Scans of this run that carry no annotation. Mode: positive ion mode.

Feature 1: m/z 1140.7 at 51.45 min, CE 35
strong (>30%): 1081.7 1082.7 1121.7
medium (5-30%): 1083.6 1122.7 1123.7 1084.6
weak (<5%): 1010.6 1053.7 1124.7

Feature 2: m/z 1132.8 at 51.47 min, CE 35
strong (>30%): 1101.4
medium (5-30%): 1043.4
weak (<5%): 1102.6 892.3

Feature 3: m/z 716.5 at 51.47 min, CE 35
strong (>30%): 575.4
medium (5-30%): 576.5 573.5
weak (<5%): 571.7 603.5 697.5

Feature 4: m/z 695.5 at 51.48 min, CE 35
strong (>30%): 597.5
medium (5-30%): 598.6 596.7 595.5
weak (<5%): 677.4 317.3 541.5

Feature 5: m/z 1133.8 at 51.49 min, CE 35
strong (>30%): 1101.5 1102.5
weak (<5%): 1043.5

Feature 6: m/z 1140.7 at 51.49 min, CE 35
strong (>30%): 1081.7 1082.7 1121.7
medium (5-30%): 1122.7 1083.7 1123.6 1084.7
weak (<5%): 1010.6 1011.6 1124.7

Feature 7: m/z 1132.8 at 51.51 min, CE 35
strong (>30%): 1101.5
weak (<5%): 665.3 1043.5 1083.7

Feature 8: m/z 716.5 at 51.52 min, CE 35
strong (>30%): 575.5 576.6
medium (5-30%): 573.6
weak (<5%): 697.3 603.4 571.5

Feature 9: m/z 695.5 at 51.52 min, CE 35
strong (>30%): 597.6 598.5
medium (5-30%): 596.8 595.5
weak (<5%): 317.3 677.4

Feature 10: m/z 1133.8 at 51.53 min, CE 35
strong (>30%): 1101.5 1102.5
weak (<5%): 1043.3

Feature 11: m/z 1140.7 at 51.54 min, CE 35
strong (>30%): 1081.6 1082.6 1121.7
medium (5-30%): 1083.6 1122.7 1123.7 1084.7
weak (<5%): 1010.4 1111.9 1053.7

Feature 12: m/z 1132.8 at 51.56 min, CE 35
strong (>30%): 1101.4
medium (5-30%): 1043.5
weak (<5%): 1102.6 665.2 892.2 1083.6

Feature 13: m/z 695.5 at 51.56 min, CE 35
strong (>30%): 597.5 598.5
medium (5-30%): 596.7 595.5
weak (<5%): 677.6 317.4 523.7 678.4 337.4 613.8

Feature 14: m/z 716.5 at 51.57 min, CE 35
strong (>30%): 575.5 576.6
medium (5-30%): 573.6
weak (<5%): 603.4 697.0 697.7 571.5

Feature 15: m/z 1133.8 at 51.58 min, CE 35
strong (>30%): 1101.5 1102.5
weak (<5%): 1043.5 1044.6

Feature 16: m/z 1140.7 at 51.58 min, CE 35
strong (>30%): 1081.6 1082.6 1121.7
medium (5-30%): 1083.7 1122.7 1123.7 1084.7
weak (<5%): 1010.5 1124.6 1053.6

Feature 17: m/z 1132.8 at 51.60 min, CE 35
strong (>30%): 1101.5
weak (<5%): 1043.5 1102.5 665.5

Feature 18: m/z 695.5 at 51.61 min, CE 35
strong (>30%): 597.5 598.5
medium (5-30%): 595.6 596.5
weak (<5%): 677.6 317.3 523.7 676.8

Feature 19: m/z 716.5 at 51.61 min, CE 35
strong (>30%): 575.5 576.5
medium (5-30%): 573.5 574.9 697.4
weak (<5%): 571.6 603.4 698.5

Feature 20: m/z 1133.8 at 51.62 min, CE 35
strong (>30%): 1101.5 1102.5
weak (<5%): 1043.5

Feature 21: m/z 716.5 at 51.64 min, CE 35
strong (>30%): 575.5
medium (5-30%): 576.6 573.4 574.8
weak (<5%): 571.4 603.4

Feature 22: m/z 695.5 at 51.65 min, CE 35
strong (>30%): 597.5
medium (5-30%): 598.5 595.5 596.4
weak (<5%): 677.5 317.4 523.5 675.4

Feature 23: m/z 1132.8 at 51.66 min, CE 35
strong (>30%): 1101.4
medium (5-30%): 1102.5
weak (<5%): 1043.5 665.3

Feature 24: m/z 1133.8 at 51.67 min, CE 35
strong (>30%): 1101.5 1102.5
weak (<5%): 1043.5 665.4 1044.6

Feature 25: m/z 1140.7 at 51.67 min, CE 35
strong (>30%): 1081.7 1082.6 1121.7
medium (5-30%): 1083.6 1122.7 1123.7
weak (<5%): 1010.6 1124.8 1053.6 1084.7

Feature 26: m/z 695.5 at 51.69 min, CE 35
strong (>30%): 597.5
medium (5-30%): 598.5 595.5 596.5
weak (<5%): 677.5 317.5

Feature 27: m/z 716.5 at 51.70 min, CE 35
strong (>30%): 575.5 576.5
medium (5-30%): 573.5 574.8
weak (<5%): 698.6 697.5 603.7

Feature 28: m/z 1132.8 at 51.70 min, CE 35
strong (>30%): 1101.5
medium (5-30%): 1102.6
weak (<5%): 665.4 1043.5 892.4 1083.6

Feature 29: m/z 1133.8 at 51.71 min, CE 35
strong (>30%): 1101.5 1102.5
weak (<5%): 1043.4

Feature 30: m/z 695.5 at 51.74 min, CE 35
strong (>30%): 597.5 596.7
medium (5-30%): 598.6 595.5 317.3
weak (<5%): 677.6 659.5

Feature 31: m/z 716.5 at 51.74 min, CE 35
strong (>30%): 575.5
medium (5-30%): 576.5 573.5
weak (<5%): 574.4 603.5 697.4 571.6 698.5

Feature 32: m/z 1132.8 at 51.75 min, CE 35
strong (>30%): 1101.4
weak (<5%): 1043.5 1102.7 1083.6 665.4

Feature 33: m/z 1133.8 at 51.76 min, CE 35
strong (>30%): 1101.4 1102.5
weak (<5%): 1044.6 1043.5

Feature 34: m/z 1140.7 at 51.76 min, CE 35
strong (>30%): 1081.7 1082.7 1121.7
medium (5-30%): 1122.6 1083.6 1123.7 1084.6
weak (<5%): 1010.7 1054.8 1111.7

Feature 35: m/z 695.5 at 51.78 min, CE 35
strong (>30%): 597.6
medium (5-30%): 595.6 596.8 598.6
weak (<5%): 317.4 677.4 579.5 521.5 337.4

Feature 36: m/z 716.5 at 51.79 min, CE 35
strong (>30%): 575.6 576.6
medium (5-30%): 574.9 573.5
weak (<5%): 697.4 603.8 698.3 571.5 572.7

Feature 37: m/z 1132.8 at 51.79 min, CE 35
strong (>30%): 1101.5
medium (5-30%): 1102.6
weak (<5%): 1043.5 665.3

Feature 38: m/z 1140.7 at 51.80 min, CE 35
strong (>30%): 1081.7 1082.7 1121.7
medium (5-30%): 1083.7 1122.7 1123.7
weak (<5%): 1010.5 1084.7 1053.6 1054.7

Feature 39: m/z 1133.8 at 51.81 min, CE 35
strong (>30%): 1101.5 1102.5
weak (<5%): 1043.6 665.4

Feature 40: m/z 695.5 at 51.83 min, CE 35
strong (>30%): 597.6 598.5
medium (5-30%): 595.5 596.7
weak (<5%): 317.3 677.4 579.4

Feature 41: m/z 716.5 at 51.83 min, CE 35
strong (>30%): 575.4 576.6
medium (5-30%): 573.5
weak (<5%): 697.4 603.5

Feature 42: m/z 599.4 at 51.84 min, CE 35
strong (>30%): 221.2 391.3 299.3 581.4 387.4 582.5 431.4 507.4
medium (5-30%): 247.4 365.4

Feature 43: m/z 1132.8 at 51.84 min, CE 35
strong (>30%): 1101.4
medium (5-30%): 1102.6
weak (<5%): 1043.6 892.5

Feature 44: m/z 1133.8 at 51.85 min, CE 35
strong (>30%): 1101.5 1102.5
weak (<5%): 1043.7

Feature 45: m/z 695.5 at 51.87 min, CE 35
strong (>30%): 597.5
medium (5-30%): 595.5 598.6 596.6 677.5
weak (<5%): 317.2 505.6 541.7

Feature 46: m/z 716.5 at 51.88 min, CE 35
strong (>30%): 575.5 576.6
medium (5-30%): 573.5 574.8
weak (<5%): 571.5 572.8 698.9 698.3 697.4 603.7

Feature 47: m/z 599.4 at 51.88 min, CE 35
strong (>30%): 221.2 581.4 387.3 391.3 299.3
medium (5-30%): 582.6 431.3 223.2 507.4 419.3

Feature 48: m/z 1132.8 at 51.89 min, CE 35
strong (>30%): 1101.5
weak (<5%): 1102.6 1043.3

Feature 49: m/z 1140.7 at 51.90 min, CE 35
strong (>30%): 1081.6 1082.7 1121.7
medium (5-30%): 1083.6 1122.6 1084.7 1123.8
weak (<5%): 1010.6 1011.7 1111.6

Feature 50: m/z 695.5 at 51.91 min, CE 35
strong (>30%): 597.5 598.6
medium (5-30%): 596.7 595.6 677.4
weak (<5%): 317.4 675.4 541.7

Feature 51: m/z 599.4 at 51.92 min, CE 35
strong (>30%): 221.2 581.5 391.4 507.4 299.3
medium (5-30%): 209.1 387.3 582.5 431.4 313.3

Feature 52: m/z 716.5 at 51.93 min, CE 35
strong (>30%): 575.6 576.6
medium (5-30%): 574.9 573.4
weak (<5%): 697.3 698.4 603.4

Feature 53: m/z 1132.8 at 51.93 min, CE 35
strong (>30%): 1101.4
medium (5-30%): 1102.6
weak (<5%): 665.5 1083.7 892.6

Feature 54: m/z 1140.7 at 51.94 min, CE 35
strong (>30%): 1081.7 1082.7 1121.7
medium (5-30%): 1122.7 1083.7 1123.8 1084.7
weak (<5%): 1053.7 1010.7 1111.7

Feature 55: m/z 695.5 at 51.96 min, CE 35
strong (>30%): 597.6 596.8 598.6 595.5
weak (<5%): 677.5 317.4 335.4 678.6 561.7 613.6

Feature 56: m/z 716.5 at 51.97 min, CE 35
strong (>30%): 575.5 576.5
medium (5-30%): 573.5
weak (<5%): 697.6 603.5 698.6

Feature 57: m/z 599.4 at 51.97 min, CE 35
strong (>30%): 221.2 581.5 387.3 391.4 299.2
medium (5-30%): 419.5 431.3 507.5 582.5 223.3

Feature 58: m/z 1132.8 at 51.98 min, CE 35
strong (>30%): 1101.4
weak (<5%): 1102.4 665.4 892.5

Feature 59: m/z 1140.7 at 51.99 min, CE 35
strong (>30%): 1081.7 1082.7 1121.7
medium (5-30%): 1122.7 1083.7 1123.7 1084.8
weak (<5%): 1010.6 1124.7 1054.7

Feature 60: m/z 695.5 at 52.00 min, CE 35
strong (>30%): 597.5 596.8
medium (5-30%): 595.6 598.5
weak (<5%): 677.4 523.5 675.4 317.4 579.5

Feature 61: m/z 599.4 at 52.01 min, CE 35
strong (>30%): 221.3 581.4 507.5 391.4 387.3 299.3
medium (5-30%): 431.4 419.4 247.3 223.2

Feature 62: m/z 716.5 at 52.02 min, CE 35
strong (>30%): 575.5 576.5
medium (5-30%): 573.5 574.6
weak (<5%): 697.3 698.3 603.4 619.6

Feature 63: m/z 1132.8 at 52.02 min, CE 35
strong (>30%): 1101.5
weak (<5%): 1043.4 1102.3 665.2

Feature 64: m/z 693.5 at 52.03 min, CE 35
strong (>30%): 595.5
medium (5-30%): 596.6
weak (<5%): 675.4 317.5 521.4 577.6

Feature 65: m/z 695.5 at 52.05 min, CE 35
strong (>30%): 597.5
medium (5-30%): 598.5 596.6 595.6
weak (<5%): 317.3 677.4 415.4 579.5

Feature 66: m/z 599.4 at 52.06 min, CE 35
strong (>30%): 221.1 391.4 387.3
medium (5-30%): 581.5 419.5 299.3 431.4 507.6 223.3 209.3

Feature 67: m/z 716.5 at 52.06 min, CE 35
strong (>30%): 575.5 576.6
medium (5-30%): 573.5 698.4 574.5
weak (<5%): 697.4 603.6

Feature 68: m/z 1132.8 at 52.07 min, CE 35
strong (>30%): 1101.5
medium (5-30%): 1043.5
weak (<5%): 1102.5 665.3

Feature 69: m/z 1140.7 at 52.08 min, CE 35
strong (>30%): 1081.6 1082.7 1121.7
medium (5-30%): 1122.7 1083.6 1123.7 1084.7 1010.7 1080.9
weak (<5%): 1053.7

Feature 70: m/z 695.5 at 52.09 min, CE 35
strong (>30%): 597.5
medium (5-30%): 598.6 596.6 595.5
weak (<5%): 677.6 317.4

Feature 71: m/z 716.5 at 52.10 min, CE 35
strong (>30%): 575.5 576.6
medium (5-30%): 574.7 573.4 698.5
weak (<5%): 697.2 306.4

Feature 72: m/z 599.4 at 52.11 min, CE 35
strong (>30%): 221.2 581.5 391.3
medium (5-30%): 507.4 299.4 431.5 387.3 223.2 287.4 419.5

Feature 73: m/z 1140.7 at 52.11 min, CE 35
strong (>30%): 1081.6 1082.7 1121.7
medium (5-30%): 1083.7 1122.7 1123.7 1084.7
weak (<5%): 1010.6 1111.9 914.8

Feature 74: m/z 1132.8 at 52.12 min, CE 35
strong (>30%): 1101.5
medium (5-30%): 1102.5
weak (<5%): 1043.3 665.3

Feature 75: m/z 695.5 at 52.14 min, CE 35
strong (>30%): 597.5 598.5
medium (5-30%): 596.5 595.5
weak (<5%): 317.5 677.3 579.6

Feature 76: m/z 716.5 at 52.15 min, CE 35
strong (>30%): 575.5 576.5
medium (5-30%): 573.5
weak (<5%): 698.6 603.4 697.7

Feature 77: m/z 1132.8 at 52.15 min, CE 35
strong (>30%): 1101.5
weak (<5%): 1102.6 1043.4 665.4 892.5

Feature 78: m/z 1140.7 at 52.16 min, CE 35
strong (>30%): 1081.6 1082.6 1121.7
medium (5-30%): 1083.6 1122.8 1123.7
weak (<5%): 1084.8 1010.7 1011.8 1053.6

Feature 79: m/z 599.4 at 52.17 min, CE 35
strong (>30%): 221.2 299.3 507.2 581.5 387.2 391.3 582.6
medium (5-30%): 223.3 275.3 195.2

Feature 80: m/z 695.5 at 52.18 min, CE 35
strong (>30%): 597.5
medium (5-30%): 598.6 596.6 595.6
weak (<5%): 317.4 677.5 541.5

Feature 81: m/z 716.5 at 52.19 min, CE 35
strong (>30%): 575.5 576.6
medium (5-30%): 574.9 573.6 698.4 697.4
weak (<5%): 603.3 699.1

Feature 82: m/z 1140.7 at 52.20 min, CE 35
strong (>30%): 1081.6 1082.7 1121.7
medium (5-30%): 1083.7 1122.7 1123.7 1081.0 1084.7 1053.7
weak (<5%): 1010.5

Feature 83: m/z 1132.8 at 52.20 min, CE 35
strong (>30%): 1101.5
medium (5-30%): 1102.5
weak (<5%): 665.5 1043.6

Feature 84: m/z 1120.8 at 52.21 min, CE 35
strong (>30%): 1102.6 666.3 1101.8 665.3 1044.5 893.4
medium (5-30%): 1084.8 1093.9 1043.4 1094.8

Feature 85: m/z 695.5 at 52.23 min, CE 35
strong (>30%): 597.6
medium (5-30%): 598.7 595.5 596.7
weak (<5%): 677.5 523.6 317.4 676.6

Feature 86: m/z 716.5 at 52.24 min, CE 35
strong (>30%): 575.4
medium (5-30%): 576.5 573.5
weak (<5%): 698.3 697.2 619.5 603.6

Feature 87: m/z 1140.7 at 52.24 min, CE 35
strong (>30%): 1081.7 1082.7 1121.7
medium (5-30%): 1122.7 1083.6 1123.7 1010.5 1084.6
weak (<5%): 1053.6 1111.6

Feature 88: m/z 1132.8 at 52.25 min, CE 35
strong (>30%): 1101.4
weak (<5%): 665.3 1102.6 1043.5

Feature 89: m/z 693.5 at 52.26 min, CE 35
strong (>30%): 595.5
medium (5-30%): 596.6
weak (<5%): 675.6 521.6 539.6 317.3

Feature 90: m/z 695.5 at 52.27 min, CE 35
strong (>30%): 597.5
medium (5-30%): 598.5 596.6 595.5
weak (<5%): 677.4 317.4 659.6

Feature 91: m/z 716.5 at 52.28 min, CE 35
strong (>30%): 575.4 576.6
medium (5-30%): 573.4
weak (<5%): 698.5 697.4 603.5 571.5

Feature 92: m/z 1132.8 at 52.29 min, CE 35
strong (>30%): 1101.4
medium (5-30%): 1043.6
weak (<5%): 1083.6 665.3 1102.6

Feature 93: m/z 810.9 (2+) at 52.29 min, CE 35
strong (>30%): 736.6 680.1
medium (5-30%): 1164.6 788.2 737.6 666.1 681.0 722.4 1165.6 723.1

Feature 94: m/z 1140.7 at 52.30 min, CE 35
strong (>30%): 1081.6 1082.6 1121.7
medium (5-30%): 1083.6 1122.7 1123.7 1010.7 1084.7
weak (<5%): 1011.7 1124.7

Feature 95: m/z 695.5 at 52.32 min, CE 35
strong (>30%): 597.5
medium (5-30%): 598.5 596.7 595.6
weak (<5%): 317.3 523.6 505.3 677.5 335.4 337.3

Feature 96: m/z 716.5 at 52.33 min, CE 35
strong (>30%): 575.6 576.6 575.0
medium (5-30%): 573.6 573.0 697.6
weak (<5%): 698.5 603.6 571.5 696.8

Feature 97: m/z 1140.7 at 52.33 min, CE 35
strong (>30%): 1081.6 1082.7 1121.7
medium (5-30%): 1083.7 1122.7 1084.7 1123.6 1010.6
weak (<5%): 1054.6 1011.6

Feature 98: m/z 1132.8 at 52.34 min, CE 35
strong (>30%): 1101.4
weak (<5%): 665.2 1102.5 1043.4

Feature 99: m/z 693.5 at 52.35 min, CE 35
strong (>30%): 595.6
medium (5-30%): 596.7
weak (<5%): 521.5 317.4 675.3 261.5 577.6 559.5 614.8

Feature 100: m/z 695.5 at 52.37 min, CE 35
strong (>30%): 597.6 598.6
medium (5-30%): 595.5 596.7
weak (<5%): 317.4 677.5 521.6

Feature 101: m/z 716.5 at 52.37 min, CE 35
strong (>30%): 575.6 576.5
medium (5-30%): 574.9 573.5 698.3
weak (<5%): 697.3 572.8 571.6 603.5 617.5

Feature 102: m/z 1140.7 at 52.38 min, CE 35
strong (>30%): 1081.7 1082.7 1121.7
medium (5-30%): 1122.7 1083.7 1123.7 1081.1 1084.7 1053.5 1011.7

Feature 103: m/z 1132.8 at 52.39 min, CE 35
strong (>30%): 1101.4
weak (<5%): 1102.5 1043.5 665.5

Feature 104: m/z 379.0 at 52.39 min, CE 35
strong (>30%): 310.0
medium (5-30%): 312.0 311.1

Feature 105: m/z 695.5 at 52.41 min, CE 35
strong (>30%): 597.5 598.5
medium (5-30%): 595.5 596.5
weak (<5%): 677.5 317.4 521.5 337.4

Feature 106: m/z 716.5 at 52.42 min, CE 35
strong (>30%): 575.5 576.6
medium (5-30%): 573.5 574.6
weak (<5%): 697.4 698.4 599.6 603.4 572.9

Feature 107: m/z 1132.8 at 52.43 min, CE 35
strong (>30%): 1101.4
medium (5-30%): 1102.6
weak (<5%): 1043.7 665.3 892.5 1083.6

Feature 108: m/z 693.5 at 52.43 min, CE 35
strong (>30%): 595.5
medium (5-30%): 596.6
weak (<5%): 317.3 613.7 335.3 663.4 521.5 657.5 577.5 675.7

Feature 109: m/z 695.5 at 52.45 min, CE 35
strong (>30%): 597.5
medium (5-30%): 598.6 595.5 596.6
weak (<5%): 677.5 317.3 579.5 663.6

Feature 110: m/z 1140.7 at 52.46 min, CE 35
strong (>30%): 1081.6 1082.7 1121.7
medium (5-30%): 1122.7 1083.7 1123.7 1084.8 1010.6
weak (<5%): 914.6 1053.7

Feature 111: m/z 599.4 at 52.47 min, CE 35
strong (>30%): 221.2 507.5 299.3 582.5
medium (5-30%): 581.4 431.4 387.4 391.4 365.1 223.2

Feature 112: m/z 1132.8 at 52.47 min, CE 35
strong (>30%): 1101.4
weak (<5%): 1102.5 1083.7 665.5

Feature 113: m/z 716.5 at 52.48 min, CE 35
strong (>30%): 575.5
medium (5-30%): 576.6 573.5 697.9
weak (<5%): 698.5 572.6

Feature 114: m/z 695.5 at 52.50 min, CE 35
strong (>30%): 597.5
medium (5-30%): 595.5 598.6 596.6
weak (<5%): 317.4 677.5

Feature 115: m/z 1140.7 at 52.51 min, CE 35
strong (>30%): 1081.7 1082.7 1121.7
medium (5-30%): 1122.7 1083.6 1123.8 1084.7
weak (<5%): 1053.8 1010.6 1112.8

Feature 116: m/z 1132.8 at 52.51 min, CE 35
strong (>30%): 1101.5
medium (5-30%): 1043.6
weak (<5%): 1102.6 665.4

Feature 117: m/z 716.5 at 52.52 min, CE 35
strong (>30%): 575.5 576.6
medium (5-30%): 573.4 574.4 698.5
weak (<5%): 697.6 603.5 619.6

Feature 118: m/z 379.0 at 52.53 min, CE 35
strong (>30%): 310.0
medium (5-30%): 312.0 311.1

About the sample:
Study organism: Glycine max
MS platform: LTQ-FT (Thermo Fisher Scientific)
Sample: organism: Glycine max; tissue: green seed; cultivar: Tanbakuro
Data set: Comparison of seed metabolites among soybean varieties
Accession: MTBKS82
